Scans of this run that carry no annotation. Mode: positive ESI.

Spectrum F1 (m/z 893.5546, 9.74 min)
> moz=539.240 height=100
> moz=540.243 height=33
> moz=615.255 height=18
> moz=362.161 height=13
> moz=893.552 height=12
> moz=380.170 height=12
> moz=541.245 height=6
> moz=436.230 height=5
> moz=360.148 height=4

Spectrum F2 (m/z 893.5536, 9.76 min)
> moz=539.242 height=100
> moz=540.245 height=34
> moz=615.256 height=16
> moz=893.549 height=12
> moz=380.170 height=9
> moz=362.159 height=9
> moz=616.257 height=6
> moz=541.250 height=5
> moz=436.234 height=4

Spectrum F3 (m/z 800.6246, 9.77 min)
> moz=267.087 height=100
> moz=285.096 height=82
> moz=265.072 height=35
> moz=221.080 height=27
> moz=540.394 height=24
> moz=283.077 height=19
> moz=341.160 height=18
> moz=249.076 height=17
> moz=325.092 height=17
> moz=350.194 height=15
> moz=239.094 height=15
> moz=410.258 height=13
> moz=223.095 height=12
> moz=268.089 height=11
> moz=203.071 height=11
> moz=95.086 height=10
> moz=307.078 height=10
> moz=321.136 height=10

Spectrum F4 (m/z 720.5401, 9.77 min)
> moz=720.543 height=100
> moz=608.417 height=60
> moz=496.292 height=35
> moz=278.137 height=34
> moz=436.267 height=30
> moz=548.388 height=23
> moz=609.423 height=21
> moz=324.146 height=20
> moz=452.301 height=16
> moz=234.151 height=15
> moz=497.313 height=14
> moz=392.278 height=13
> moz=453.309 height=12
> moz=611.419 height=11
> moz=260.129 height=10
> moz=565.432 height=10
> moz=372.255 height=10
> moz=223.077 height=10

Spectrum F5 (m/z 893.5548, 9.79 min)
> moz=539.243 height=100
> moz=540.245 height=33
> moz=615.257 height=17
> moz=893.559 height=11
> moz=362.162 height=10
> moz=380.172 height=8
> moz=616.262 height=7
> moz=541.247 height=5

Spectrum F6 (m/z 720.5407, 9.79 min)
> moz=720.542 height=100
> moz=608.415 height=39
> moz=496.294 height=34
> moz=278.142 height=32
> moz=609.424 height=25
> moz=324.146 height=16
> moz=436.272 height=13
> moz=548.392 height=11
> moz=216.136 height=8
> moz=384.167 height=7
> moz=325.144 height=7
> moz=717.560 height=7
> moz=231.130 height=6
> moz=411.360 height=6
> moz=455.292 height=6
> moz=218.122 height=6
> moz=320.149 height=6
> moz=167.067 height=5

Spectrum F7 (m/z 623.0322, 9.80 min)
> moz=540.007 height=100
> moz=623.033 height=83
> moz=477.993 height=38
> moz=393.974 height=23
> moz=455.993 height=22
> moz=475.991 height=18
> moz=413.985 height=17
> moz=558.018 height=15
> moz=331.955 height=13
> moz=457.995 height=12
> moz=541.025 height=10
> moz=349.967 height=9
> moz=351.962 height=9
> moz=416.983 height=9
> moz=395.980 height=7
> moz=415.980 height=7
> moz=559.015 height=7
> moz=354.941 height=7

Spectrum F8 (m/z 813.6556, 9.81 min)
> moz=480.334 height=100
> moz=554.406 height=71
> moz=350.198 height=71
> moz=424.267 height=54
> moz=368.208 height=32
> moz=396.273 height=24
> moz=555.411 height=22
> moz=351.199 height=21
> moz=481.333 height=19
> moz=442.280 height=17
> moz=425.271 height=17
> moz=238.070 height=17
> moz=210.079 height=16
> moz=610.467 height=14
> moz=369.215 height=12
> moz=284.157 height=11
> moz=397.270 height=10
> moz=322.208 height=10

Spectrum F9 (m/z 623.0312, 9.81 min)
> moz=540.009 height=100
> moz=623.030 height=64
> moz=477.988 height=38
> moz=393.969 height=25
> moz=415.972 height=22
> moz=558.016 height=21
> moz=475.993 height=17
> moz=455.989 height=16
> moz=405.373 height=12
> moz=413.972 height=11
> moz=541.003 height=11
> moz=331.958 height=10
> moz=352.945 height=9
> moz=168.002 height=8
> moz=269.938 height=8
> moz=414.005 height=8
> moz=371.967 height=8
> moz=433.368 height=7

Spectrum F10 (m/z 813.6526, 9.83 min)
> moz=554.403 height=100
> moz=424.269 height=99
> moz=480.329 height=98
> moz=350.194 height=61
> moz=555.407 height=32
> moz=442.273 height=28
> moz=481.332 height=27
> moz=425.272 height=26
> moz=238.070 height=24
> moz=294.130 height=21
> moz=396.275 height=19
> moz=610.465 height=18
> moz=368.204 height=18
> moz=210.077 height=17
> moz=312.146 height=16
> moz=256.080 height=14
> moz=611.476 height=14
> moz=452.333 height=12

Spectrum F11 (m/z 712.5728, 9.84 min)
> moz=239.055 height=100
> moz=221.045 height=21
> moz=149.059 height=19
> moz=313.131 height=13
> moz=295.115 height=10
> moz=240.060 height=10
> moz=425.256 height=9
> moz=125.024 height=7
> moz=195.062 height=7
> moz=167.070 height=5
> moz=177.058 height=5
> moz=193.048 height=4
> moz=185.132 height=4
> moz=314.126 height=4

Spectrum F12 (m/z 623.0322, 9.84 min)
> moz=540.005 height=100
> moz=623.028 height=77
> moz=477.986 height=27
> moz=455.988 height=25
> moz=393.966 height=25
> moz=351.957 height=23
> moz=413.981 height=20
> moz=558.016 height=20
> moz=475.997 height=19
> moz=405.376 height=19
> moz=331.951 height=14
> moz=541.020 height=14
> moz=289.940 height=13
> moz=621.428 height=10
> moz=433.368 height=9
> moz=394.970 height=9
> moz=434.973 height=9
> moz=373.977 height=8

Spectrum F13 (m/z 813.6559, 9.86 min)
> moz=424.266 height=100
> moz=554.404 height=72
> moz=480.330 height=60
> moz=350.195 height=55
> moz=312.144 height=35
> moz=368.206 height=35
> moz=425.275 height=26
> moz=442.280 height=26
> moz=396.270 height=26
> moz=555.411 height=23
> moz=336.145 height=21
> moz=210.075 height=20
> moz=294.131 height=17
> moz=610.464 height=14
> moz=266.140 height=14
> moz=322.200 height=14
> moz=238.069 height=13
> moz=498.342 height=13

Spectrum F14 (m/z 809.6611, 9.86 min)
> moz=336.145 height=100
> moz=424.271 height=56
> moz=246.148 height=52
> moz=290.134 height=51
> moz=350.196 height=47
> moz=554.403 height=36
> moz=480.334 height=34
> moz=368.205 height=24
> moz=244.132 height=23
> moz=312.143 height=19
> moz=334.130 height=18
> moz=238.071 height=17
> moz=316.119 height=17
> moz=337.146 height=16
> moz=292.154 height=16
> moz=210.077 height=12
> moz=256.085 height=12
> moz=247.148 height=12

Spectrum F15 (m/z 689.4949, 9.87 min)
> moz=689.499 height=100
> moz=577.368 height=41
> moz=578.369 height=11
> moz=466.250 height=9
> moz=241.065 height=9
> moz=686.492 height=7
> moz=281.250 height=7
> moz=173.153 height=7
> moz=412.181 height=6
> moz=293.168 height=6
> moz=660.983 height=6
> moz=191.172 height=6
> moz=579.387 height=6
> moz=209.111 height=6
> moz=228.138 height=6
> moz=180.137 height=5
> moz=239.056 height=5
> moz=161.135 height=5

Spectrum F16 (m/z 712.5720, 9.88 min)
> moz=239.054 height=100
> moz=221.044 height=47
> moz=241.070 height=41
> moz=257.065 height=24
> moz=149.059 height=24
> moz=195.064 height=17
> moz=177.055 height=13
> moz=313.126 height=11
> moz=240.059 height=11
> moz=295.116 height=10
> moz=297.133 height=9
> moz=169.047 height=9
> moz=223.058 height=9
> moz=179.037 height=6
> moz=193.047 height=6
> moz=315.143 height=4
> moz=242.075 height=4

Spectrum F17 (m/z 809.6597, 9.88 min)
> moz=336.143 height=100
> moz=246.148 height=48
> moz=290.139 height=45
> moz=424.269 height=29
> moz=337.145 height=27
> moz=244.132 height=25
> moz=392.205 height=23
> moz=318.130 height=13
> moz=338.152 height=11
> moz=480.331 height=11
> moz=169.050 height=11
> moz=294.127 height=11
> moz=809.660 height=10
> moz=274.143 height=10
> moz=247.146 height=9
> moz=316.118 height=9
> moz=292.147 height=9
> moz=554.398 height=8

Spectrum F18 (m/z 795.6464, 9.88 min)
> moz=278.138 height=100
> moz=322.128 height=94
> moz=323.129 height=26
> moz=232.130 height=23
> moz=304.125 height=20
> moz=378.194 height=18
> moz=250.142 height=18
> moz=396.206 height=14
> moz=239.054 height=14
> moz=279.139 height=14
> moz=795.651 height=13
> moz=277.124 height=11
> moz=791.585 height=11
> moz=793.566 height=9
> moz=340.146 height=9
> moz=397.219 height=9
> moz=204.141 height=8
> moz=792.580 height=8

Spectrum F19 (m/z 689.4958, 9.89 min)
> moz=689.497 height=100
> moz=579.391 height=51
> moz=241.072 height=35
> moz=577.374 height=32
> moz=197.081 height=18
> moz=465.250 height=15
> moz=195.063 height=13
> moz=467.263 height=11
> moz=297.132 height=11
> moz=242.078 height=11
> moz=580.387 height=9
> moz=466.249 height=9
> moz=121.103 height=8
> moz=225.060 height=8
> moz=578.377 height=8
> moz=632.487 height=6
> moz=441.378 height=6
> moz=635.463 height=6

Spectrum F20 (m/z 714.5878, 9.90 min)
> moz=241.070 height=100
> moz=221.043 height=27
> moz=239.056 height=22
> moz=223.058 height=22
> moz=169.048 height=20
> moz=197.080 height=17
> moz=195.065 height=13
> moz=297.134 height=11
> moz=242.077 height=10
> moz=315.145 height=8
> moz=259.082 height=7
> moz=151.074 height=7
> moz=213.074 height=6
> moz=149.057 height=6
> moz=224.063 height=5
> moz=222.045 height=5
> moz=169.088 height=4

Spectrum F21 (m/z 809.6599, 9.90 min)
> moz=336.145 height=100
> moz=290.139 height=33
> moz=246.150 height=23
> moz=392.208 height=16
> moz=244.134 height=13
> moz=291.144 height=12
> moz=334.129 height=12
> moz=318.132 height=12
> moz=169.049 height=11
> moz=337.148 height=11
> moz=809.660 height=10
> moz=292.154 height=9
> moz=308.150 height=8
> moz=274.143 height=8
> moz=354.155 height=7
> moz=424.271 height=7
> moz=247.144 height=6
> moz=319.134 height=5

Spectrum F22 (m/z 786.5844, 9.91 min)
> moz=786.588 height=100
> moz=674.466 height=16
> moz=784.569 height=13
> moz=675.464 height=6
> moz=189.165 height=4
> moz=376.177 height=4
> moz=337.143 height=4
> moz=672.456 height=4
> moz=450.220 height=4
> moz=246.152 height=3
> moz=562.320 height=3
> moz=563.346 height=3
> moz=392.266 height=3
> moz=677.468 height=3
> moz=101.068 height=3
> moz=149.097 height=3
> moz=239.049 height=3
> moz=279.097 height=3

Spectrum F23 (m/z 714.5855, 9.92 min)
> moz=241.070 height=100
> moz=221.045 height=57
> moz=239.054 height=29
> moz=297.135 height=23
> moz=197.079 height=20
> moz=169.049 height=20
> moz=195.065 height=20
> moz=223.060 height=17
> moz=242.074 height=13
> moz=179.034 height=12
> moz=240.061 height=12
> moz=313.129 height=10
> moz=151.073 height=8
> moz=259.083 height=8
> moz=315.141 height=8
> moz=222.048 height=7
> moz=257.066 height=7
> moz=295.115 height=7

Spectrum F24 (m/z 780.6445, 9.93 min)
> moz=391.259 height=100
> moz=521.395 height=62
> moz=409.269 height=38
> moz=392.262 height=26
> moz=522.397 height=24
> moz=735.588 height=21
> moz=279.134 height=20
> moz=736.589 height=14
> moz=651.534 height=13
> moz=336.143 height=10
> moz=410.271 height=9
> moz=539.406 height=8
> moz=363.265 height=7
> moz=233.127 height=6
> moz=251.139 height=6
> moz=623.456 height=6
> moz=290.139 height=5
> moz=297.143 height=5

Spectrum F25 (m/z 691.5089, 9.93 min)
> moz=691.512 height=100
> moz=689.493 height=52
> moz=579.385 height=18
> moz=577.368 height=18
> moz=465.248 height=10
> moz=580.380 height=5
> moz=578.370 height=5
> moz=467.254 height=4
> moz=466.256 height=4
> moz=187.151 height=2
> moz=241.077 height=2
> moz=468.256 height=2
> moz=581.393 height=2

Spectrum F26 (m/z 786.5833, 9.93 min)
> moz=786.585 height=100
> moz=784.564 height=18
> moz=674.462 height=12
> moz=410.269 height=8
> moz=391.261 height=5
> moz=523.397 height=5
> moz=184.074 height=4
> moz=336.136 height=3
> moz=672.457 height=3
> moz=783.545 height=3
> moz=279.134 height=3
> moz=562.338 height=3
> moz=675.482 height=3
> moz=119.088 height=3
> moz=411.281 height=3
> moz=593.262 height=3
> moz=784.622 height=3
> moz=393.268 height=3

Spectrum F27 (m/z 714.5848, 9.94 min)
> moz=241.070 height=100
> moz=221.044 height=65
> moz=239.054 height=41
> moz=169.051 height=34
> moz=223.059 height=25
> moz=297.131 height=20
> moz=197.083 height=20
> moz=259.083 height=14
> moz=195.066 height=14
> moz=222.047 height=13
> moz=242.075 height=10
> moz=313.122 height=8
> moz=169.084 height=8
> moz=240.056 height=8
> moz=433.305 height=7
> moz=295.115 height=6
> moz=151.074 height=6
> moz=298.139 height=6

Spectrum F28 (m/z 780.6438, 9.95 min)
> moz=391.259 height=100
> moz=521.394 height=59
> moz=409.267 height=35
> moz=735.582 height=24
> moz=279.134 height=23
> moz=651.536 height=21
> moz=522.401 height=21
> moz=336.141 height=18
> moz=392.268 height=14
> moz=736.597 height=14
> moz=290.138 height=13
> moz=173.156 height=12
> moz=363.265 height=11
> moz=393.271 height=10
> moz=539.403 height=9
> moz=410.273 height=8
> moz=364.278 height=8
> moz=577.460 height=7

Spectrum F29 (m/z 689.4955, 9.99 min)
> moz=689.495 height=100
> moz=577.370 height=57
> moz=465.239 height=30
> moz=578.369 height=19
> moz=353.112 height=9
> moz=579.388 height=8
> moz=241.084 height=7
> moz=674.554 height=7
> moz=265.172 height=6
> moz=479.245 height=6
> moz=241.068 height=6
> moz=673.552 height=5
> moz=151.072 height=5
> moz=135.121 height=5
> moz=126.093 height=5
> moz=391.169 height=5
> moz=207.144 height=5
> moz=389.277 height=5

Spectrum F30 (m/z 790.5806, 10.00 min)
> moz=790.579 height=100
> moz=678.449 height=14
> moz=787.577 height=9
> moz=436.278 height=8
> moz=566.321 height=7
> moz=730.509 height=7
> moz=549.413 height=7
> moz=145.105 height=6
> moz=679.462 height=6
> moz=184.076 height=6
> moz=297.274 height=5
> moz=95.092 height=5
> moz=158.075 height=5
> moz=260.206 height=5
> moz=335.271 height=5
> moz=217.196 height=5
> moz=250.156 height=5
> moz=175.154 height=5

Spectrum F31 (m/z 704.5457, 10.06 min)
> moz=322.164 height=100
> moz=286.145 height=90
> moz=304.153 height=66
> moz=434.288 height=59
> moz=190.122 height=48
> moz=350.156 height=43
> moz=704.542 height=37
> moz=462.283 height=36
> moz=323.166 height=30
> moz=245.114 height=29
> moz=305.154 height=17
> moz=287.147 height=16
> moz=276.163 height=15
> moz=263.127 height=13
> moz=435.285 height=12
> moz=351.171 height=11
> moz=188.102 height=8
> moz=463.280 height=8

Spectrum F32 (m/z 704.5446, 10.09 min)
> moz=322.165 height=100
> moz=286.143 height=82
> moz=350.160 height=71
> moz=304.153 height=61
> moz=434.291 height=53
> moz=462.283 height=52
> moz=190.122 height=44
> moz=245.117 height=31
> moz=323.168 height=25
> moz=704.544 height=25
> moz=435.293 height=21
> moz=463.293 height=21
> moz=276.160 height=17
> moz=305.157 height=17
> moz=287.146 height=13
> moz=188.110 height=11
> moz=263.127 height=11
> moz=281.138 height=10

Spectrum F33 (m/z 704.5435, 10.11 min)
> moz=322.164 height=100
> moz=350.160 height=65
> moz=286.144 height=64
> moz=304.154 height=54
> moz=434.291 height=42
> moz=462.285 height=41
> moz=190.122 height=33
> moz=245.118 height=26
> moz=704.542 height=22
> moz=287.149 height=18
> moz=435.293 height=13
> moz=305.157 height=13
> moz=176.104 height=12
> moz=323.168 height=11
> moz=463.289 height=11
> moz=276.161 height=10
> moz=240.140 height=10
> moz=332.148 height=9

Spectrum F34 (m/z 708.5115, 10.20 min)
> moz=551.329 height=100
> moz=495.268 height=81
> moz=607.391 height=61
> moz=663.456 height=50
> moz=552.326 height=30
> moz=608.396 height=29
> moz=664.459 height=18
> moz=496.270 height=16
> moz=322.159 height=11
> moz=439.194 height=10
> moz=553.335 height=10
> moz=440.215 height=9
> moz=706.593 height=8
> moz=497.273 height=7
> moz=665.463 height=6
> moz=304.152 height=6
> moz=609.393 height=6
> moz=423.367 height=5

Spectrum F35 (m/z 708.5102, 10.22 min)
> moz=551.327 height=100
> moz=495.265 height=93
> moz=607.389 height=74
> moz=663.451 height=48
> moz=552.330 height=37
> moz=608.393 height=30
> moz=496.269 height=29
> moz=664.455 height=23
> moz=439.202 height=19
> moz=609.398 height=8
> moz=553.332 height=7
> moz=665.458 height=6
> moz=497.274 height=5
> moz=440.204 height=5

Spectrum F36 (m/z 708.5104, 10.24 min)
> moz=495.264 height=100
> moz=551.326 height=100
> moz=607.389 height=86
> moz=663.452 height=52
> moz=552.330 height=34
> moz=608.393 height=33
> moz=496.268 height=30
> moz=664.456 height=24
> moz=439.202 height=19
> moz=553.333 height=7
> moz=609.397 height=7
> moz=665.459 height=6
> moz=497.270 height=5
> moz=440.205 height=4

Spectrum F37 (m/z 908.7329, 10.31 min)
> moz=905.574 height=100
> moz=906.586 height=90
> moz=676.317 height=42
> moz=519.343 height=37
> moz=677.321 height=30
> moz=904.560 height=26
> moz=649.482 height=23
> moz=675.320 height=23
> moz=575.403 height=18
> moz=445.270 height=17
> moz=407.220 height=13
> moz=537.345 height=13
> moz=539.254 height=13
> moz=888.575 height=11
> moz=615.261 height=11
> moz=520.337 height=11
> moz=631.225 height=10
> moz=555.228 height=9

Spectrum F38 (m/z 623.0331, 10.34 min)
> moz=540.005 height=100
> moz=623.029 height=69
> moz=477.987 height=39
> moz=558.020 height=33
> moz=393.975 height=29
> moz=475.993 height=20
> moz=455.989 height=18
> moz=413.974 height=14
> moz=291.938 height=12
> moz=541.006 height=12
> moz=331.960 height=11
> moz=415.965 height=11
> moz=186.970 height=9
> moz=333.950 height=8
> moz=290.927 height=8
> moz=353.950 height=7
> moz=244.924 height=6
> moz=395.979 height=6

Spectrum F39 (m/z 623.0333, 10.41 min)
> moz=623.032 height=100
> moz=540.016 height=97
> moz=393.968 height=57
> moz=477.998 height=46
> moz=558.016 height=42
> moz=413.980 height=36
> moz=455.984 height=30
> moz=475.992 height=25
> moz=351.957 height=17
> moz=371.973 height=16
> moz=274.932 height=15
> moz=349.966 height=15
> moz=457.975 height=15
> moz=415.983 height=14
> moz=416.975 height=12
> moz=299.305 height=12
> moz=125.992 height=11
> moz=292.917 height=11

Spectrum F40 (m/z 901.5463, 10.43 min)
> moz=563.233 height=100
> moz=623.250 height=91
> moz=624.260 height=56
> moz=901.553 height=52
> moz=622.244 height=39
> moz=625.261 height=33
> moz=607.256 height=22
> moz=564.233 height=18
> moz=608.261 height=18
> moz=593.232 height=13
> moz=591.245 height=12
> moz=565.249 height=11
> moz=609.293 height=9
> moz=870.568 height=8
> moz=885.531 height=8
> moz=475.321 height=8
> moz=731.586 height=7
> moz=592.276 height=6

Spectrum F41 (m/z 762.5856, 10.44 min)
> moz=762.585 height=100
> moz=336.217 height=25
> moz=606.461 height=24
> moz=650.463 height=24
> moz=607.483 height=16
> moz=494.344 height=14
> moz=604.455 height=13
> moz=448.338 height=13
> moz=651.479 height=9
> moz=337.218 height=8
> moz=492.333 height=8
> moz=364.214 height=8
> moz=438.294 height=8
> moz=290.210 height=7
> moz=382.220 height=7
> moz=306.134 height=7
> moz=392.274 height=7
> moz=383.214 height=6

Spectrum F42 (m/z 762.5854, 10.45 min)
> moz=762.587 height=100
> moz=606.475 height=44
> moz=494.353 height=37
> moz=336.220 height=25
> moz=650.470 height=23
> moz=382.226 height=20
> moz=607.480 height=19
> moz=448.341 height=18
> moz=495.355 height=14
> moz=604.458 height=11
> moz=216.144 height=9
> moz=352.147 height=8
> moz=520.333 height=8
> moz=201.127 height=8
> moz=651.462 height=7
> moz=189.127 height=7
> moz=400.254 height=7
> moz=383.231 height=7

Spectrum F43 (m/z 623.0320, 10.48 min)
> moz=623.031 height=100
> moz=540.005 height=86
> moz=393.969 height=45
> moz=475.995 height=29
> moz=477.990 height=28
> moz=455.991 height=28
> moz=541.009 height=23
> moz=558.010 height=22
> moz=415.968 height=18
> moz=413.976 height=17
> moz=311.938 height=13
> moz=331.946 height=13
> moz=282.294 height=12
> moz=291.937 height=12
> moz=457.979 height=11
> moz=351.960 height=11
> moz=290.917 height=11
> moz=269.934 height=11

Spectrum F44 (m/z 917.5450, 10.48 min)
> moz=578.288 height=100
> moz=622.279 height=78
> moz=917.552 height=64
> moz=901.545 height=48
> moz=579.273 height=46
> moz=639.290 height=44
> moz=537.242 height=42
> moz=535.234 height=39
> moz=563.266 height=38
> moz=506.275 height=37
> moz=503.235 height=36
> moz=604.257 height=33
> moz=491.241 height=31
> moz=564.270 height=28
> moz=536.252 height=28
> moz=902.549 height=27
> moz=591.264 height=26
> moz=623.275 height=25

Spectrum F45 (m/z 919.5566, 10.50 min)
> moz=578.289 height=100
> moz=919.556 height=96
> moz=563.266 height=47
> moz=901.545 height=38
> moz=622.275 height=38
> moz=591.256 height=32
> moz=506.265 height=30
> moz=564.271 height=28
> moz=477.267 height=24
> moz=639.287 height=24
> moz=535.239 height=21
> moz=902.553 height=20
> moz=491.245 height=20
> moz=536.245 height=19
> moz=579.288 height=18
> moz=917.571 height=18
> moz=651.267 height=17
> moz=592.261 height=17

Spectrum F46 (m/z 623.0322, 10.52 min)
> moz=623.034 height=100
> moz=540.003 height=91
> moz=558.021 height=67
> moz=477.991 height=59
> moz=475.993 height=49
> moz=455.989 height=37
> moz=393.973 height=30
> moz=415.971 height=17
> moz=476.992 height=16
> moz=329.968 height=15
> moz=168.003 height=13
> moz=391.981 height=12
> moz=331.956 height=12
> moz=373.961 height=12
> moz=541.007 height=11
> moz=621.414 height=11
> moz=457.985 height=10
> moz=395.956 height=9

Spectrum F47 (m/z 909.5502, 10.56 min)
> moz=539.242 height=100
> moz=909.555 height=57
> moz=540.235 height=44
> moz=615.253 height=18
> moz=614.247 height=8
> moz=616.273 height=8
> moz=617.254 height=8
> moz=301.073 height=7
> moz=583.254 height=6
> moz=143.113 height=6
> moz=727.582 height=6
> moz=579.201 height=6
> moz=295.209 height=5
> moz=830.566 height=5
> moz=383.265 height=5
> moz=528.187 height=5
> moz=553.248 height=5

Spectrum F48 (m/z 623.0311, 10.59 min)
> moz=540.005 height=100
> moz=623.037 height=61
> moz=477.988 height=24
> moz=558.014 height=22
> moz=415.972 height=14
> moz=475.997 height=14
> moz=331.952 height=13
> moz=393.968 height=13
> moz=351.956 height=12
> moz=455.990 height=9
> moz=457.972 height=9
> moz=267.935 height=9
> moz=289.953 height=8
> moz=520.000 height=7
> moz=247.985 height=7
> moz=411.988 height=7
> moz=458.003 height=6
> moz=414.970 height=6

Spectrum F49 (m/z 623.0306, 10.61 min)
> moz=623.026 height=100
> moz=540.006 height=84
> moz=477.989 height=42
> moz=558.016 height=28
> moz=393.977 height=21
> moz=413.972 height=18
> moz=331.955 height=16
> moz=333.944 height=15
> moz=415.972 height=14
> moz=541.008 height=13
> moz=475.973 height=13
> moz=455.977 height=13
> moz=290.926 height=11
> moz=391.973 height=11
> moz=395.968 height=10
> moz=229.035 height=9
> moz=186.966 height=9
> moz=416.974 height=9

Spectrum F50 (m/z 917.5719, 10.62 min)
> moz=591.261 height=100
> moz=592.262 height=34
> moz=677.299 height=28
> moz=639.281 height=20
> moz=917.576 height=18
> moz=531.239 height=15
> moz=885.540 height=14
> moz=607.251 height=14
> moz=503.238 height=14
> moz=579.251 height=13
> moz=559.237 height=13
> moz=504.252 height=12
> moz=477.259 height=11
> moz=678.295 height=10
> moz=532.240 height=10
> moz=659.284 height=10
> moz=580.269 height=9
> moz=638.228 height=8

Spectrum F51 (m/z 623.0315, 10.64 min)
> moz=540.003 height=100
> moz=623.034 height=77
> moz=477.991 height=36
> moz=558.010 height=19
> moz=393.970 height=19
> moz=475.994 height=16
> moz=289.943 height=15
> moz=457.983 height=13
> moz=351.964 height=13
> moz=373.965 height=12
> moz=413.971 height=12
> moz=353.952 height=10
> moz=269.939 height=10
> moz=311.971 height=10
> moz=331.954 height=9
> moz=311.942 height=8
> moz=226.978 height=8
> moz=274.934 height=8

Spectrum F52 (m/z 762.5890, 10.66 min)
> moz=762.585 height=100
> moz=650.466 height=28
> moz=538.339 height=16
> moz=651.466 height=15
> moz=306.131 height=10
> moz=604.449 height=6
> moz=382.223 height=6
> moz=419.261 height=5
> moz=373.257 height=5
> moz=324.142 height=5
> moz=492.327 height=4
> moz=307.142 height=4
> moz=760.603 height=4
> moz=408.213 height=4
> moz=520.342 height=4
> moz=448.350 height=4
> moz=426.215 height=4
> moz=362.197 height=4

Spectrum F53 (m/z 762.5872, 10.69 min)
> moz=762.586 height=100
> moz=650.460 height=46
> moz=651.467 height=20
> moz=538.335 height=16
> moz=306.132 height=15
> moz=362.197 height=12
> moz=426.214 height=12
> moz=390.200 height=10
> moz=288.128 height=10
> moz=408.206 height=9
> moz=652.466 height=9
> moz=334.136 height=8
> moz=539.336 height=8
> moz=760.597 height=8
> moz=474.312 height=8
> moz=352.135 height=7
> moz=372.248 height=7
> moz=420.256 height=7

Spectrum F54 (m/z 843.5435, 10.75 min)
> moz=565.242 height=100
> moz=503.242 height=67
> moz=566.247 height=36
> moz=504.244 height=18
> moz=843.540 height=18
> moz=521.251 height=12
> moz=349.196 height=5
> moz=505.245 height=5
> moz=236.098 height=5
> moz=411.349 height=5
> moz=492.202 height=4
> moz=567.265 height=4

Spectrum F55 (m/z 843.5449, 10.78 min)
> moz=565.245 height=100
> moz=503.243 height=55
> moz=566.247 height=40
> moz=504.247 height=27
> moz=843.541 height=9
> moz=521.256 height=9
> moz=567.248 height=7
> moz=840.622 height=4
> moz=522.256 height=4

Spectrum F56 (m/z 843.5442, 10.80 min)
> moz=565.242 height=100
> moz=503.245 height=53
> moz=566.250 height=40
> moz=521.260 height=29
> moz=504.254 height=27
> moz=843.534 height=15
> moz=567.252 height=14
> moz=505.241 height=7
> moz=841.637 height=6

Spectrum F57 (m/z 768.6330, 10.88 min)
> moz=239.053 height=100
> moz=257.063 height=53
> moz=221.043 height=25
> moz=149.060 height=21
> moz=335.184 height=12
> moz=211.061 height=10
> moz=369.184 height=9
> moz=241.060 height=8
> moz=240.056 height=7
> moz=195.065 height=7
> moz=151.076 height=6
> moz=178.057 height=6
> moz=291.209 height=6
> moz=176.151 height=5
> moz=195.103 height=5
> moz=177.039 height=5
> moz=300.289 height=5
> moz=408.343 height=5

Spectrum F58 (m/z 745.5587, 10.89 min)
> moz=745.554 height=100
> moz=633.433 height=43
> moz=521.311 height=28
> moz=634.436 height=17
> moz=743.514 height=12
> moz=189.130 height=8
> moz=522.325 height=8
> moz=459.352 height=7
> moz=503.303 height=7
> moz=190.157 height=7
> moz=377.250 height=7
> moz=334.211 height=6
> moz=167.069 height=6
> moz=727.543 height=5
> moz=409.178 height=5
> moz=634.555 height=5
> moz=742.590 height=5
> moz=743.599 height=5

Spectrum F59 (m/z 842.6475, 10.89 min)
> moz=842.647 height=100
> moz=565.249 height=29
> moz=840.634 height=14
> moz=503.250 height=14
> moz=567.261 height=11
> moz=521.258 height=10
> moz=566.266 height=9
> moz=109.105 height=8
> moz=213.175 height=7
> moz=425.365 height=7
> moz=191.104 height=6
> moz=142.966 height=6
> moz=619.485 height=6
> moz=405.293 height=6
> moz=504.244 height=5
> moz=279.086 height=5
> moz=840.692 height=5

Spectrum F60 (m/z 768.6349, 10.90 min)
> moz=239.056 height=100
> moz=257.066 height=51
> moz=221.044 height=50
> moz=149.056 height=17
> moz=195.059 height=17
> moz=369.194 height=16
> moz=177.053 height=16
> moz=193.051 height=11
> moz=240.066 height=9
> moz=167.068 height=8
> moz=231.218 height=7
> moz=167.030 height=7
> moz=492.462 height=7
> moz=239.149 height=6
> moz=668.529 height=6
> moz=365.183 height=6
> moz=413.220 height=6
> moz=141.088 height=6

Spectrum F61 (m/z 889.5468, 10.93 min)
> moz=593.241 height=100
> moz=611.245 height=43
> moz=594.240 height=31
> moz=612.253 height=23
> moz=533.219 height=18
> moz=887.552 height=15
> moz=551.220 height=9
> moz=534.217 height=7
> moz=595.242 height=7
> moz=610.240 height=6
> moz=561.216 height=6
> moz=886.570 height=6
> moz=562.213 height=5
> moz=613.258 height=4

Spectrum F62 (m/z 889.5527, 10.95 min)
> moz=593.237 height=100
> moz=611.242 height=62
> moz=594.236 height=24
> moz=887.574 height=22
> moz=886.560 height=22
> moz=885.541 height=16
> moz=609.234 height=16
> moz=610.240 height=15
> moz=575.261 height=13
> moz=612.251 height=12
> moz=608.268 height=9
> moz=515.237 height=8
> moz=595.250 height=8
> moz=533.211 height=7
> moz=409.264 height=6
> moz=592.285 height=6
> moz=535.260 height=5
> moz=549.212 height=5

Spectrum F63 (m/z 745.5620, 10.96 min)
> moz=745.566 height=100
> moz=241.071 height=71
> moz=635.452 height=70
> moz=633.436 height=48
> moz=636.453 height=33
> moz=634.437 height=26
> moz=242.069 height=25
> moz=521.304 height=24
> moz=103.061 height=22
> moz=523.346 height=19
> moz=229.159 height=17
> moz=385.299 height=16
> moz=379.345 height=14
> moz=717.373 height=14
> moz=151.078 height=14
> moz=559.239 height=13
> moz=135.115 height=13
> moz=310.153 height=12

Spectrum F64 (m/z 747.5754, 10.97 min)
> moz=747.574 height=100
> moz=635.452 height=23
> moz=745.557 height=16
> moz=633.438 height=9
> moz=636.439 height=7
> moz=523.325 height=7
> moz=241.070 height=4
> moz=637.450 height=3
> moz=349.201 height=3
> moz=505.313 height=3
> moz=634.438 height=3
> moz=745.622 height=3
> moz=192.034 height=3
> moz=524.325 height=2
> moz=589.439 height=2
> moz=677.430 height=2
> moz=718.932 height=2
> moz=298.270 height=2

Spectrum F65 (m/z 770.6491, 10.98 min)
> moz=241.071 height=100
> moz=259.082 height=33
> moz=169.048 height=28
> moz=223.063 height=18
> moz=197.081 height=17
> moz=257.065 height=12
> moz=242.079 height=9
> moz=151.077 height=9
> moz=203.135 height=8
> moz=221.045 height=8
> moz=707.565 height=7
> moz=285.184 height=7
> moz=576.449 height=7
> moz=195.064 height=7
> moz=407.312 height=7
> moz=195.007 height=6
> moz=239.059 height=6
> moz=484.323 height=6

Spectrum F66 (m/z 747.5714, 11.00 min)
> moz=747.575 height=100
> moz=745.565 height=29
> moz=635.447 height=15
> moz=634.422 height=8
> moz=633.445 height=6
> moz=745.425 height=6
> moz=636.469 height=5
> moz=351.219 height=5
> moz=218.116 height=5
> moz=409.214 height=4
> moz=521.303 height=4
> moz=362.294 height=4
> moz=523.322 height=4
> moz=219.171 height=4
> moz=321.246 height=4
> moz=151.110 height=3
> moz=169.045 height=3
> moz=524.327 height=3

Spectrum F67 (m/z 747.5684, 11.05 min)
> moz=747.576 height=100
> moz=745.564 height=31
> moz=635.451 height=16
> moz=633.439 height=9
> moz=636.456 height=6
> moz=505.306 height=5
> moz=384.332 height=4
> moz=167.106 height=4
> moz=744.551 height=4
> moz=681.571 height=4
> moz=251.101 height=4
> moz=405.355 height=3
> moz=295.257 height=3
> moz=732.785 height=3
> moz=119.086 height=3
> moz=285.218 height=3
> moz=296.339 height=3
> moz=637.462 height=3

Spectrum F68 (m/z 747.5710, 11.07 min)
> moz=747.575 height=100
> moz=745.568 height=28
> moz=635.444 height=16
> moz=636.447 height=11
> moz=633.434 height=9
> moz=359.042 height=4
> moz=634.429 height=4
> moz=317.072 height=3
> moz=350.141 height=3
> moz=717.590 height=3
> moz=309.277 height=3
> moz=337.235 height=3
> moz=299.196 height=3
> moz=215.139 height=3
> moz=523.330 height=3

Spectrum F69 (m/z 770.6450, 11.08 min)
> moz=241.070 height=100
> moz=239.054 height=27
> moz=223.058 height=19
> moz=221.046 height=16
> moz=195.060 height=14
> moz=197.079 height=12
> moz=259.074 height=12
> moz=151.086 height=11
> moz=149.058 height=11
> moz=499.324 height=8
> moz=196.078 height=8
> moz=148.085 height=8
> moz=177.017 height=7
> moz=213.072 height=7
> moz=337.192 height=7
> moz=423.368 height=7
> moz=242.084 height=7
> moz=260.078 height=7

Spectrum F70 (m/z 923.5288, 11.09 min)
> moz=645.230 height=100
> moz=646.233 height=27
> moz=923.529 height=23
> moz=551.201 height=21
> moz=627.220 height=12
> moz=647.232 height=8
> moz=595.195 height=8
> moz=569.217 height=7
> moz=552.205 height=6
> moz=601.252 height=6
> moz=613.203 height=5
> moz=628.240 height=4

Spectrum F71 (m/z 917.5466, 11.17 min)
> moz=639.242 height=100
> moz=640.251 height=62
> moz=621.238 height=61
> moz=917.556 height=25
> moz=622.230 height=21
> moz=643.211 height=15
> moz=641.250 height=15
> moz=589.218 height=14
> moz=607.264 height=10
> moz=222.973 height=9
> moz=513.372 height=7
> moz=217.099 height=6
> moz=289.141 height=6
> moz=562.203 height=6
> moz=644.244 height=6
> moz=899.504 height=6
> moz=639.176 height=6
> moz=575.433 height=6

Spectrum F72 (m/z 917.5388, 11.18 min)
> moz=639.247 height=100
> moz=621.235 height=38
> moz=640.245 height=38
> moz=641.257 height=20
> moz=622.248 height=19
> moz=899.523 height=13
> moz=562.226 height=12
> moz=917.534 height=9
> moz=589.219 height=8
> moz=579.222 height=6
> moz=643.231 height=6
> moz=642.246 height=6
> moz=121.101 height=6
> moz=186.990 height=5
> moz=463.320 height=5
> moz=566.188 height=5
> moz=874.560 height=4
> moz=137.131 height=4

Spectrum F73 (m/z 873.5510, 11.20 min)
> moz=595.257 height=100
> moz=535.232 height=54
> moz=873.552 height=51
> moz=596.259 height=32
> moz=536.236 height=22
> moz=594.249 height=20
> moz=593.280 height=7
> moz=597.250 height=6
> moz=537.237 height=5
> moz=462.198 height=5
> moz=533.250 height=5

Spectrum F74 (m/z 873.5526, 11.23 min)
> moz=595.253 height=100
> moz=535.234 height=54
> moz=873.549 height=49
> moz=596.259 height=43
> moz=594.245 height=24
> moz=536.238 height=23
> moz=597.260 height=10
> moz=537.246 height=5

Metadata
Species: Atta texana
MS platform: maXis
Study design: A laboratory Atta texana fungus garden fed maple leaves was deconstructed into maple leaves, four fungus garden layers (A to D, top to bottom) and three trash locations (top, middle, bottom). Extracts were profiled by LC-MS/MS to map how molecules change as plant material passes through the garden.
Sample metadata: material: fungus garden; extract: dichloromethane-methanol (2:1); setting: fungus garden layer C; method: C18 reversed phase LC, maXis Q-TOF, ESI positive
Title: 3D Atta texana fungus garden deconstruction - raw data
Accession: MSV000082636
